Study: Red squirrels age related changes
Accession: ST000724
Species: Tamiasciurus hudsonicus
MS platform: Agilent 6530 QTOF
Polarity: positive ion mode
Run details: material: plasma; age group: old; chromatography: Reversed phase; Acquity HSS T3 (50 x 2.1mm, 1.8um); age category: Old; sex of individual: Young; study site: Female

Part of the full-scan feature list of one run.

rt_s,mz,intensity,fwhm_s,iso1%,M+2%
1517,758.598,1.4e4,6,49,-
1517,816.607,4.8e3,5,-,-
1517,827.571,3.9e3,10,77,-
1517,802.599,2.9e3,4,-,-
1517,823.089,2.7e3,8,-,-
1518,425.785,1.6e4,6,29,8
1518,406.778,5.2e3,6,44,-
1518,819.080,5.2e3,5,98,-
1518,835.084,4.1e3,7,-,-
1518,407.278,2.7e3,6,-,-
1518,821.593,8.5e3,10,69,-
1518,780.577,6.3e3,5,53,82
1518,807.577,4.3e3,18,-,-
1518,532.378,3.8e3,6,42,23
1518,645.310,3.3e3,6,49,30
1518,876.562,2.9e3,10,61,-
1519,716.559,3.2e3,5,44,-
1519,429.371,4.7e3,7,40,-
1520,866.545,3.6e3,9,58,-
1520,185.989,2.7e3,13,-,-
1520,404.780,7.4e3,5,54,-
1520,605.312,4.5e3,6,41,-
1520,414.769,2.8e3,6,48,-
1521,840.589,1.3e4,6,53,34
1522,383.757,1.1e4,5,50,-
1522,182.971,6.0e3,23,-,-
1522,671.573,5.7e3,7,50,17
1522,766.530,2.9e3,2,-,-
1522,695.574,7.2e3,7,53,15
1522,780.558,4.5e3,4,-,-
1522,407.755,3.6e3,3,-,-
1523,798.560,1.2e4,3,50,-
1523,431.784,3.7e3,5,53,-
1523,663.495,2.8e3,5,52,-
1523,669.556,2.6e3,7,54,-
1523,848.611,1.0e4,5,51,27
1523,826.614,6.8e3,6,-,-
1523,870.589,4.3e3,6,64,-
1524,393.279,2.7e3,4,-,-
1524,804.564,2.6e3,6,-,-
1524,827.596,2.5e3,8,-,-
1524,854.563,2.8e3,14,72,-
1525,808.098,3.1e3,5,-,-
1525,399.294,1.0e4,5,52,-
1525,762.632,3.9e3,3,-,-
1525,830.574,2.5e3,11,-,-
1526,902.574,2.6e3,11,-,-
1526,397.383,3.5e3,5,31,-
1526,805.092,3.1e3,7,120,-
1526,428.786,3.0e3,10,55,-
1526,838.071,2.9e3,8,-,-
1527,419.785,8.4e3,6,50,-
1527,437.784,8.3e3,5,46,-
1527,847.088,3.4e3,7,-,-
1527,447.278,2.9e3,4,-,-
1527,829.594,2.5e3,6,56,-
1527,416.779,3.3e3,5,62,-
1528,844.083,4.3e3,6,73,-
1528,853.079,2.5e3,8,95,-
1528,826.084,4.6e3,6,-,-
1528,823.074,3.1e3,11,-,-
1529,434.771,5.6e3,10,57,-
1529,506.360,1.1e4,10,32,9
1529,914.537,2.9e3,7,55,-
1530,831.584,9.6e3,8,106,-
1530,841.078,4.5e3,9,90,-
1530,802.062,3.6e3,6,-,-
1530,447.281,3.4e3,9,60,-
1530,433.771,3.3e3,9,-,-
1530,953.542,2.7e3,18,-,-
1530,617.512,2.7e3,6,52,-
1530,363.183,5.4e3,9,25,44
1530,896.565,3.1e3,12,-,-
1530,435.771,3.0e3,10,42,-
1530,833.089,2.6e3,7,-,-
1531,395.756,4.7e3,6,56,-
1532,620.296,3.7e3,22,-,-
1532,810.084,2.9e3,6,-,-
1532,431.786,3.6e3,6,57,-
1533,842.601,7.5e3,7,-,-
1533,400.778,6.0e3,6,48,-
1533,826.077,3.3e3,4,-,-
1533,685.439,2.6e3,6,49,-
1533,827.608,2.6e3,15,-,-
1533,771.606,1.1e4,4,-,-
1533,843.593,4.5e3,13,-,-
1533,782.581,4.0e3,19,59,-
1533,404.775,2.5e3,5,50,-
1533,412.781,2.5e3,12,-,-
1534,792.582,1.0e4,7,52,-
1534,408.767,3.3e3,6,60,-
1534,904.536,2.7e3,16,-,-
1535,789.595,3.0e3,5,-,-
1535,408.764,2.8e3,6,-,-
1535,783.570,2.8e3,6,-,-
1535,383.758,5.9e3,5,47,-
1536,612.594,2.6e3,6,55,-
1536,419.785,1.4e4,6,54,-
1536,633.311,7.6e3,6,44,16
1536,884.587,3.2e3,7,-,-
